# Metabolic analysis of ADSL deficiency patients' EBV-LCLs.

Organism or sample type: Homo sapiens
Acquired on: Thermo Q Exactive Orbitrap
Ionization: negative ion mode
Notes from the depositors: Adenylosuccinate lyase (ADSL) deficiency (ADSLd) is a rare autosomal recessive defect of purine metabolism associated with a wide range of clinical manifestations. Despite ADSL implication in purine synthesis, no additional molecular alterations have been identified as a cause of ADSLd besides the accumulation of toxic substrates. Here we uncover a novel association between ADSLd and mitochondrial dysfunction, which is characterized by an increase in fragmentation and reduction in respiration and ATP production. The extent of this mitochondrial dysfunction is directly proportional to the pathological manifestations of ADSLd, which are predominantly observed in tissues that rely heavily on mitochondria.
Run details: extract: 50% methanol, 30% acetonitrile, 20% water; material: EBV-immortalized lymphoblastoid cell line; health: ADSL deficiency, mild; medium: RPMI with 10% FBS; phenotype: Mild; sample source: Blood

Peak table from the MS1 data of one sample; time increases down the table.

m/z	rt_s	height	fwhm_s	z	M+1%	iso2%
331.056	646	9.9e4	8	-	-	-
115.051	646	6.5e4	44	-	-	-
129.032	646	5.1e4	8	-	-	-
191.020	647	4.0e5	16	-	-	-
146.068	647	3.3e5	9	-	-	-
245.971	647	2.9e5	15	-	-	-
484.117	647	2.9e5	9	-	-	-
116.047	647	1.0e5	8	-	-	-
506.099	648	2.9e5	10	-	-	-
528.080	648	1.2e5	8	-	-	-
170.046	648	9.0e4	24	-	-	-
346.995	648	7.7e4	18	-	-	-
267.072	650	2.4e5	13	-	-	-
141.067	650	1.2e5	54	-	-	-
92.996	650	1.1e5	18	-	-	-
302.100	650	1.1e5	6	-	-	-
201.981	650	9.6e4	14	-	-	-
164.083	650	6.5e4	5	-	-	-
261.073	651	5.7e5	9	-	-	-
243.062	651	2.6e5	8	-	-	-
359.045	651	2.4e5	13	-	-	-
471.105	651	1.3e5	6	-	-	-
88.049	651	1.2e5	57	-	-	-
397.989	651	1.0e5	9	-	-	-
97.030	651	6.4e4	10	-	-	-
183.103	651	6.2e4	6	-	-	-
129.056	652	5.1e5	99	-	-	-
208.020	652	4.0e5	23	-	-	-
203.056	652	1.1e5	20	-	-	-
199.061	652	1.1e5	19	-	-	-
243.087	652	1.0e5	13	-	-	-
245.067	652	8.2e4	13	-	-	-
329.124	652	8.0e4	9	-	-	-
109.030	652	6.2e4	13	-	-	-
233.067	652	6.2e4	21	-	-	-
227.129	652	5.9e4	25	-	-	-
279.233	652	5.5e4	11	-	-	-
219.209	652	5.1e4	13	-	-	-
209.067	652	4.5e4	18	-	-	-
273.992	653	2.0e5	8	-	-	-
